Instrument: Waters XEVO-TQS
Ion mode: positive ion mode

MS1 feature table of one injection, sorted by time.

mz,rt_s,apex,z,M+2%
268.869,323,2.7e6,-,-
171.469,323,2.6e6,-,-
59.203,325,4.4e7,-,-
268.036,325,1.3e7,-,-
55.809,325,1.3e7,-,-
60.356,325,1.3e7,-,-
55.745,325,1.3e7,-,-
268.100,325,1.3e7,-,-
56.257,325,1.2e7,-,-
55.616,325,1.1e7,-,-
267.780,325,1.1e7,-,-
59.523,325,1.0e7,-,-
56.321,325,1.0e7,-,-
179.602,325,8.5e6,-,-
144.188,325,7.6e6,-,-
56.385,325,7.6e6,-,-
236.275,325,7.5e6,-,-
235.507,325,7.3e6,-,-
163.593,325,6.2e6,-,-
172.686,325,4.9e6,-,-
221.867,325,4.8e6,-,-
163.528,325,4.5e6,-,-
209.380,325,4.2e6,-,-
148.351,325,4.1e6,-,-
222.315,325,4.0e6,-,-
222.443,325,3.9e6,-,-
208.996,325,3.9e6,-,-
143.484,325,3.8e6,-,-
110.887,325,3.8e6,-,-
266.115,325,3.7e6,-,-
173.647,325,3.5e6,-,-
73.741,325,3.5e6,-,-
74.318,325,3.3e6,-,-
337.511,325,2.9e6,-,-
268.997,325,2.8e6,-,-
270.469,325,2.7e6,-,-
145.469,327,4.5e7,-,-
59.395,327,3.0e7,-,-
147.454,327,2.4e7,-,-
145.533,327,2.2e7,-,-
59.908,327,2.1e7,-,-
60.164,327,1.8e7,-,-
56.065,327,1.6e7,-,-
56.001,327,1.5e7,-,-
59.459,327,1.4e7,-,-
55.873,327,1.2e7,-,-
147.519,327,1.2e7,-,-
55.681,327,1.1e7,-,-
233.970,327,9.8e6,-,-
235.699,327,8.0e6,-,-
234.290,327,7.1e6,-,-
60.420,327,6.9e6,-,-
184.149,327,6.6e6,-,-
128.434,327,6.0e6,-,-
184.341,327,5.8e6,-,-
144.124,327,5.7e6,-,-
236.403,327,5.5e6,-,-
270.341,327,5.5e6,-,-
82.900,327,5.4e6,-,-
337.383,327,5.0e6,-,-
183.829,327,4.8e6,-,-
222.187,327,4.8e6,-,-
142.780,327,4.7e6,-,-
453.723,327,4.6e6,-,-
336.807,327,4.5e6,-,-
222.251,327,4.4e6,-,-
184.469,327,4.4e6,-,-
188.952,327,4.3e6,-,-
149.888,327,4.2e6,-,-
209.316,327,4.1e6,-,-
150.400,327,4.0e6,-,-
285.197,327,3.7e6,-,-
209.188,327,3.5e6,-,-
111.335,327,3.4e6,-,-
73.677,327,3.2e6,-,-
189.144,327,3.1e6,-,-
265.923,327,3.0e6,-,-
128.883,327,2.9e6,-,-
139.385,327,2.9e6,-,-
178.193,327,2.7e6,-,-
233.714,329,1.0e7,-,-
142.972,329,5.7e6,-,-
227.630,329,5.6e6,-,-
74.254,329,4.5e6,-,-
183.765,329,3.9e6,-,-
129.011,329,3.9e6,-,-
336.871,329,3.9e6,-,-
453.659,329,3.3e6,-,-
181.972,329,3.1e6,-,-
453.787,329,3.1e6,-,-
189.016,331,3.6e6,-,-
237.876,331,3.5e6,-,-
181.780,331,3.5e6,-,-
217.192,333,1.6e7,-,-
217.256,333,1.4e7,-,-
217.320,333,1.3e7,-,-
216.808,333,1.3e7,-,-
216.936,333,1.2e7,-,-
233.649,333,9.4e6,-,-
140.026,333,8.5e6,-,-
216.744,333,8.3e6,-,-
139.834,333,6.5e6,-,-
139.898,333,5.5e6,-,-
269.509,333,5.4e6,-,-
183.957,333,5.4e6,-,-
140.154,333,5.3e6,-,-
139.770,333,4.9e6,-,-
223.276,333,4.0e6,-,-
139.642,333,3.9e6,-,-
129.075,333,3.7e6,-,-
142.651,333,3.4e6,-,-
217.064,335,1.5e7,-,-
278.922,335,1.3e7,-,-
217.128,335,1.3e7,-,-
217.000,335,1.2e7,-,-
216.872,335,1.2e7,-,-
217.384,335,1.1e7,-,-
217.448,335,1.1e7,-,-
217.512,335,7.5e6,-,-
216.680,335,6.0e6,-,-
216.616,335,4.9e6,-,-
140.090,335,4.6e6,-,-
265.859,335,3.6e6,-,-
265.667,335,2.4e6,-,-
279.306,337,1.6e7,-,-
228.206,337,7.0e6,-,-
228.270,337,6.6e6,-,-
228.078,337,6.1e6,-,-
228.463,337,5.8e6,-,-
228.335,337,5.8e6,-,-
227.822,337,5.5e6,-,-
140.218,337,5.4e6,-,-
228.399,337,5.4e6,-,-
228.142,337,5.3e6,-,-
227.758,337,5.1e6,-,-
235.378,337,4.6e6,-,-
227.886,337,4.2e6,-,-
227.694,337,4.0e6,-,-
140.282,337,3.8e6,-,-
239.157,337,2.9e6,-,-
233.778,340,9.5e6,-,-
233.585,340,7.8e6,-,-
336.935,340,4.3e6,-,-
266.051,340,3.2e6,-,-
227.118,342,8.1e6,-,-
235.571,342,7.8e6,-,-
183.893,342,6.5e6,-,-
164.233,342,5.7e6,-,-
218.601,344,9.4e7,-,-
277.257,344,7.6e7,-,-
277.193,344,7.5e7,-,-
277.321,344,7.3e7,-,-
220.650,344,7.1e7,-,-
277.065,344,7.0e7,-,-
277.385,344,7.0e7,-,-
277.449,344,7.0e7,-,-
277.129,344,6.9e7,-,-
277.577,344,6.7e7,-,-
277.001,344,6.6e7,-,-
277.641,344,6.6e7,-,-
277.513,344,6.5e7,-,-
276.937,344,6.3e7,-,-
59.075,344,6.0e7,-,-
58.819,344,5.9e7,-,-
277.705,344,5.8e7,-,-
276.873,344,5.7e7,-,-
59.203,344,5.2e7,-,-
218.537,344,4.8e7,-,-
59.331,344,4.7e7,-,-
220.714,344,4.4e7,-,-
276.809,344,4.4e7,-,-
277.769,344,3.7e7,-,-
277.833,344,3.1e7,-,-
276.745,344,3.1e7,-,-
220.778,344,2.6e7,-,-
218.473,344,2.6e7,-,-
277.897,344,2.4e7,-,-
145.533,344,2.2e7,-,-
218.409,344,2.0e7,-,-
278.025,344,1.8e7,-,-
56.129,344,1.7e7,-,-
278.282,344,1.6e7,-,-
56.065,344,1.6e7,-,-
277.961,344,1.6e7,-,-
278.602,344,1.5e7,-,-
278.153,344,1.5e7,-,-
278.666,344,1.5e7,-,-
278.730,344,1.4e7,-,-
278.217,344,1.4e7,-,-
59.459,344,1.3e7,-,-
278.538,344,1.3e7,-,-
278.410,344,1.3e7,-,-
278.089,344,1.3e7,-,-
59.523,344,1.2e7,-,-
220.842,344,1.2e7,-,-
278.346,344,1.2e7,-,-
278.474,344,1.2e7,-,-
218.345,344,1.2e7,-,-
221.034,344,1.0e7,-,-
218.281,344,9.8e6,-,-
